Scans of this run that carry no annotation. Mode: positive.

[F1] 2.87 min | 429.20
strong (>30%): 429.20
medium (5-30%): 429.13 427.26 427.20 415.25 390.27 226.94 221.13 209.01 201.42 171.99 126.95 126.13

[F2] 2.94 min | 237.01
strong (>30%): 195.00
medium (5-30%): 237.01 197.00 196.00

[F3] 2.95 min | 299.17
strong (>30%): 299.17 194.10
medium (5-30%): 299.12 297.16 236.11 195.10 193.09 167.36 130.47
weak (<5%): 299.29 215.96 195.18 172.69 148.52

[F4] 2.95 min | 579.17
strong (>30%): 300.18 299.17
medium (5-30%): 548.30 301.18 300.22
weak (<5%): 530.88 430.92 312.06 307.16 237.01 134.00 124.30

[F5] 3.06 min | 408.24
strong (>30%): 408.24
medium (5-30%): 369.03 349.62 322.95 281.06 275.87 259.21 255.61 254.12 250.04 249.06 230.12 219.16 197.02

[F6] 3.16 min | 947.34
strong (>30%): 474.17
medium (5-30%): 945.32 477.18 476.18 475.18 112.11
weak (<5%): 945.26

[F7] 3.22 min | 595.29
strong (>30%): 331.10 329.11
medium (5-30%): 332.11 330.11 328.09 327.09
weak (<5%): 300.07 267.19

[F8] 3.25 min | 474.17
strong (>30%): 474.17
medium (5-30%): 410.15 345.07 341.89 269.95 269.03 220.94 209.61 197.07 170.93 113.11 112.11 98.10 83.61

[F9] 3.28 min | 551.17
strong (>30%): 551.17 297.01 250.96
medium (5-30%): 447.11 419.07 401.07 315.02 299.00 298.00 270.97 268.97 252.96 251.96 221.00

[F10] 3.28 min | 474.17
strong (>30%): 474.17
medium (5-30%): 455.22 438.98 401.33 394.16 363.05 359.58 359.17 322.75 272.92 147.04 112.11 99.10 73.96

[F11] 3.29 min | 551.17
strong (>30%): 551.17 297.00 268.97 250.96
medium (5-30%): 447.10 401.07 327.06 315.01 299.00 252.96 251.96 230.99 223.00 221.00

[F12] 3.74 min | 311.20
strong (>30%): 311.20
weak (<5%): 311.34 310.93 310.87 309.21 309.18 309.13 290.89 234.04 226.87 181.86 124.55 98.90 53.01

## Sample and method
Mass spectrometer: maXis
Preparation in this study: Compounds in DMSO at 10 mM, pooled from plate wells, analysed by LC-MS/MS on a maXis qTOF.
This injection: extract: DMSO; material: pooled drug library compounds in DMSO; run type: standard; source collection: NIH clinical collection plate
Study: FDA(Selleckchemicals) NIHcollectionIandII
Repository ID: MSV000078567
